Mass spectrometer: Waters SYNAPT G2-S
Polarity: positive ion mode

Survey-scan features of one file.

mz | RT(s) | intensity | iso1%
136.917 | 353 | 1.9e2 | -
215.121 | 353 | 1.7e2 | -
130.002 | 353 | 1.3e2 | -
86.011 | 353 | 1.1e2 | -
95.966 | 353 | 1.0e2 | -
143.955 | 355 | 1.2e2 | -
209.979 | 355 | 1.1e2 | -
319.137 | 355 | 1.1e2 | -
124.082 | 355 | 7.3e1 | -
130.961 | 355 | 3.0e2 | -
429.247 | 355 | 2.0e2 | -
124.950 | 355 | 1.7e2 | -
111.961 | 355 | 1.6e2 | -
235.045 | 355 | 6.8e1 | -
156.037 | 356 | 3.6e2 | -
172.131 | 356 | 1.9e2 | -
136.108 | 356 | 1.3e2 | -
367.268 | 356 | 1.3e2 | -
317.050 | 356 | 2.1e2 | -
229.104 | 356 | 2.1e2 | -
161.092 | 356 | 1.7e2 | -
222.957 | 356 | 1.4e2 | -
109.963 | 356 | 1.3e2 | -
163.034 | 356 | 9.2e1 | -
200.142 | 357 | 3.5e2 | -
279.863 | 357 | 2.4e2 | -
167.911 | 357 | 1.9e2 | -
140.989 | 357 | 1.7e2 | -
236.939 | 357 | 1.4e2 | -
219.896 | 357 | 1.4e2 | -
97.985 | 357 | 1.2e2 | -
94.959 | 358 | 2.3e2 | -
179.060 | 358 | 1.4e2 | -
152.974 | 358 | 1.2e2 | -
133.059 | 358 | 1.1e2 | -
284.293 | 358 | 1.1e2 | -
86.947 | 358 | 6.8e1 | -
192.934 | 358 | 1.4e2 | -
193.159 | 358 | 8.6e1 | -
171.145 | 358 | 3.6e2 | -
268.910 | 358 | 3.5e2 | -
192.157 | 358 | 3.5e2 | -
214.915 | 358 | 3.5e2 | -
231.118 | 358 | 2.5e2 | -
214.139 | 358 | 2.4e2 | -
138.968 | 358 | 1.7e2 | -
140.997 | 358 | 8.2e1 | -
127.973 | 359 | 2.7e2 | -
194.117 | 359 | 1.6e2 | -
113.934 | 359 | 1.1e2 | -
191.938 | 359 | 3.4e2 | -
114.085 | 359 | 3.1e2 | -
229.136 | 359 | 1.4e2 | -
183.108 | 360 | 3.6e2 | -
170.974 | 360 | 3.0e2 | -
161.006 | 360 | 1.9e2 | -
149.019 | 360 | 1.2e2 | -
181.929 | 360 | 2.6e2 | -
312.328 | 361 | 2.8e2 | -
170.092 | 361 | 1.6e2 | -
124.082 | 361 | 1.3e2 | -
140.064 | 361 | 2.0e2 | -
135.986 | 361 | 1.6e2 | -
192.144 | 361 | 1.4e2 | -
222.125 | 361 | 7.5e1 | -
197.125 | 362 | 3.4e2 | -
268.910 | 362 | 2.7e2 | -
112.963 | 362 | 9.3e1 | -
229.103 | 363 | 1.6e2 | -
131.925 | 363 | 1.3e2 | -
140.954 | 363 | 1.2e2 | -
135.076 | 363 | 1.2e2 | -
157.998 | 363 | 1.8e2 | -
172.128 | 363 | 1.5e2 | -
383.266 | 363 | 1.5e2 | -
115.959 | 363 | 1.1e2 | -
139.956 | 363 | 7.8e1 | -
230.888 | 364 | 2.7e2 | -
413.276 | 364 | 2.5e2 | -
199.176 | 364 | 1.3e2 | -
309.939 | 364 | 1.3e2 | -
222.960 | 364 | 1.6e2 | -
429.251 | 364 | 1.4e2 | -
218.925 | 364 | 1.3e2 | -
94.959 | 365 | 2.5e2 | -
209.925 | 365 | 2.3e2 | -
225.108 | 365 | 2.2e2 | -
191.937 | 365 | 2.6e2 | -
158.087 | 365 | 2.0e2 | -
118.080 | 365 | 1.8e2 | -
127.950 | 365 | 6.8e1 | -
187.122 | 366 | 2.0e2 | -
163.034 | 366 | 1.8e2 | -
114.965 | 366 | 1.8e2 | -
223.904 | 366 | 1.5e2 | -
138.960 | 366 | 1.3e2 | -
122.053 | 366 | 1.3e2 | -
93.968 | 366 | 1.2e2 | -
177.122 | 366 | 9.9e1 | -
142.956 | 368 | 2.2e2 | -
301.080 | 368 | 2.1e2 | -
130.003 | 368 | 1.3e2 | -
223.092 | 368 | 1.3e2 | -
183.097 | 368 | 8.9e1 | -
174.145 | 369 | 2.6e2 | -
140.962 | 369 | 1.8e2 | -
131.924 | 369 | 1.0e2 | -
183.090 | 369 | 8.0e1 | -
136.926 | 369 | 2.9e2 | -
141.978 | 369 | 2.4e2 | -
90.970 | 369 | 1.6e2 | -
192.946 | 370 | 3.5e2 | -
161.092 | 370 | 1.9e2 | -
365.168 | 370 | 2.2e2 | -
214.139 | 370 | 1.5e2 | -
158.957 | 370 | 1.3e2 | -
98.966 | 370 | 1.3e2 | -
156.956 | 370 | 1.1e2 | -
97.985 | 370 | 8.7e1 | -
429.252 | 371 | 2.2e2 | -
99.962 | 371 | 1.5e2 | -
167.912 | 371 | 9.9e1 | -
201.884 | 371 | 3.6e2 | -
372.266 | 371 | 3.1e2 | -
365.162 | 371 | 2.8e2 | -
161.009 | 371 | 2.1e2 | -
423.229 | 371 | 1.4e2 | -
100.925 | 371 | 1.2e2 | -
172.127 | 372 | 2.7e2 | -
133.080 | 372 | 2.1e2 | -
181.105 | 372 | 2.1e2 | -
302.083 | 372 | 1.7e2 | -
216.136 | 372 | 9.5e1 | -
229.140 | 372 | 2.2e2 | -
201.107 | 372 | 2.2e2 | -
196.000 | 372 | 1.1e2 | -
177.106 | 372 | 7.4e1 | -
137.957 | 373 | 2.2e2 | -
177.125 | 373 | 2.1e2 | -
199.147 | 373 | 1.9e2 | -
207.982 | 373 | 1.7e2 | -
328.207 | 373 | 1.6e2 | -
135.986 | 373 | 1.1e2 | -
138.983 | 373 | 1.7e2 | -
409.213 | 373 | 1.0e2 | -
194.951 | 373 | 9.8e1 | -
261.131 | 374 | 2.5e2 | -
130.003 | 374 | 1.7e2 | -
150.123 | 374 | 1.4e2 | -
229.104 | 374 | 1.4e2 | -
241.883 | 374 | 1.2e2 | -
209.979 | 374 | 1.1e2 | -
115.959 | 374 | 1.0e2 | -
98.979 | 374 | 7.4e1 | -
166.954 | 374 | 2.3e2 | -
236.938 | 374 | 1.8e2 | -
258.886 | 374 | 1.3e2 | -
177.944 | 374 | 9.3e1 | -
138.959 | 375 | 1.1e2 | -
363.168 | 375 | 1.0e2 | -
275.082 | 375 | 8.1e1 | -
172.972 | 375 | 1.9e2 | -
109.963 | 375 | 1.5e2 | -
199.176 | 375 | 1.2e2 | -
140.995 | 375 | 8.4e1 | -
230.889 | 376 | 2.6e2 | -
218.926 | 376 | 1.6e2 | -
191.938 | 376 | 3.0e2 | -
167.088 | 376 | 9.6e1 | -
192.142 | 376 | 9.5e1 | -
154.977 | 376 | 8.2e1 | -
301.075 | 377 | 3.9e2 | -
219.052 | 377 | 3.0e2 | -
182.958 | 377 | 2.7e2 | -
170.973 | 377 | 1.8e2 | -
192.936 | 377 | 1.3e2 | -
127.951 | 377 | 8.0e1 | -
284.239 | 377 | 2.8e2 | -
118.060 | 377 | 2.0e2 | -
317.052 | 377 | 1.4e2 | -
136.918 | 377 | 8.8e1 | -
145.030 | 378 | 1.9e2 | -
136.926 | 378 | 1.5e2 | -
90.970 | 378 | 1.2e2 | -
305.157 | 378 | 1.0e2 | -
208.941 | 378 | 7.1e1 | -
142.962 | 378 | 2.9e2 | -
116.970 | 378 | 2.6e2 | -
236.936 | 378 | 1.4e2 | -
239.088 | 378 | 1.0e2 | -
219.055 | 380 | 3.0e2 | -
190.930 | 381 | 4.1e2 | -
149.018 | 381 | 3.5e2 | -
245.135 | 381 | 2.5e2 | -
259.114 | 381 | 2.0e2 | -
152.974 | 381 | 1.8e2 | -
125.980 | 382 | 3.7e2 | -
214.139 | 382 | 3.1e2 | -
181.929 | 382 | 2.5e2 | -
167.913 | 382 | 1.5e2 | -
